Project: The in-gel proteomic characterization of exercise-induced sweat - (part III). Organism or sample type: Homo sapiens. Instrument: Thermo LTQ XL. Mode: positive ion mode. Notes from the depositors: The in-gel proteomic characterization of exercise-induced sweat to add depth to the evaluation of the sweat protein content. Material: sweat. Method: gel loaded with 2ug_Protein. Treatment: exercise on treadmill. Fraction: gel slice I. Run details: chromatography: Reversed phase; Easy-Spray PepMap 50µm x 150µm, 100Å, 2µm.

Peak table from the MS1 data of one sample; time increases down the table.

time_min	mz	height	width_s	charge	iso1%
60.23	381.279	1.9e4	50	1	23
60.23	804.275	1.1e4	33	-	-
60.23	371.162	7.2e3	33	1	19
60.23	582.580	6.1e3	33	-	-
60.23	397.273	5.6e3	33	-	-
60.23	441.296	3.3e3	33	-	-
60.23	383.294	3.3e3	33	-	-
60.23	607.173	3.2e3	33	-	-
60.23	643.585	3.1e3	33	1	52
60.23	411.121	2.8e3	33	-	-
60.23	627.850	2.5e3	50	-	-
60.23	531.142	2.4e3	33	-	-
60.23	419.314	2.4e3	25	-	-
60.23	395.257	2.4e3	58	-	-
60.23	664.461	2.3e3	33	-	-
60.23	365.284	2.0e3	33	-	-
60.23	379.263	1.9e3	42	-	-
60.23	475.376	1.4e3	42	-	-
60.23	563.463	1.2e3	33	-	-
60.23	708.487	1.1e3	33	-	-
60.23	367.335	7.2e2	33	-	-
60.23	1369.382	6.4e2	33	-	-
60.37	695.432	3.0e3	33	-	-
60.51	372.099	5.3e3	58	-	-
60.64	798.372	3.6e4	25	-	-
60.64	952.478	3.2e4	25	-	-
60.64	946.820	2.8e4	25	-	-
60.64	947.487	1.6e4	25	-	-
60.64	1070.528	1.0e4	34	-	-
60.64	898.443	7.9e3	25	-	-
60.64	990.491	7.5e3	25	-	-
60.64	641.341	6.5e3	42	-	-
60.64	383.156	2.9e3	50	-	-
60.64	397.252	1.6e3	33	-	-
60.79	964.461	1.2e4	50	-	-
60.79	705.624	9.4e3	34	-	-
60.79	923.491	5.7e3	26	-	-
60.93	1113.180	5.9e4	34	-	-
60.93	1112.779	5.4e4	34	1	39
60.93	1113.379	5.0e4	34	-	-
60.93	1112.579	3.3e4	34	1	90
60.93	927.650	2.9e4	25	3	107
60.93	927.485	2.2e4	25	3	193
60.93	1391.223	1.2e4	33	-	-
60.93	1116.377	9.7e3	33	-	-
60.93	1116.178	9.4e3	41	-	-
60.93	964.062	7.6e3	42	-	-
60.93	964.862	7.5e3	34	-	-
60.93	985.072	7.4e3	34	-	-
60.93	1391.723	5.3e3	42	-	-
61.07	930.149	9.8e3	50	-	-
61.07	353.266	9.7e3	33	-	-
61.07	1390.471	5.0e3	42	-	-
61.07	1115.779	4.1e3	33	-	-
61.07	366.139	1.7e3	91	-	-
61.21	1115.978	7.3e3	41	-	-
61.47	394.300	2.7e3	65	-	-
61.58	657.233	3.9e3	88	-	-
61.72	367.992	2.9e3	55	-	-
61.72	382.044	2.1e3	70	-	-
61.72	441.297	1.3e3	34	-	-
61.82	393.297	1.0e4	95	-	-
62.16	376.898	2.2e3	31	-	-
62.26	381.408	9.5e2	17	-	-
62.29	402.963	8.6e2	15	-	-
62.31	441.296	7.0e2	31	-	-
62.34	352.339	2.3e3	13	-	-
62.34	654.139	7.4e2	25	-	-
62.34	367.393	7.4e2	25	-	-
62.54	419.315	8.6e2	39	-	-
62.54	549.021	8.3e2	27	-	-
62.61	395.424	9.4e2	69	-	-
62.61	448.098	6.9e2	26	-	-
62.61	1037.273	5.7e2	15	-	-
62.65	595.153	1.1e3	65	-	-
62.71	433.081	8.2e2	71	-	-
62.82	363.022	9.1e2	37	-	-
62.84	759.221	8.2e2	71	-	-
62.84	966.252	6.5e2	64	-	-
62.88	433.888	9.1e2	48	-	-
62.88	361.790	7.0e2	57	-	-
63.26	350.787	1.3e3	67	-	-
63.26	541.120	6.4e2	42	-	-
63.26	374.903	6.4e2	38	-	-
63.40	507.101	8.8e2	27	-	-
63.40	412.790	8.8e2	33	-	-
63.40	350.810	8.4e2	74	-	-
63.40	611.184	8.3e2	44	-	-
63.51	423.456	6.3e2	58	-	-
63.51	351.896	5.4e2	22	-	-
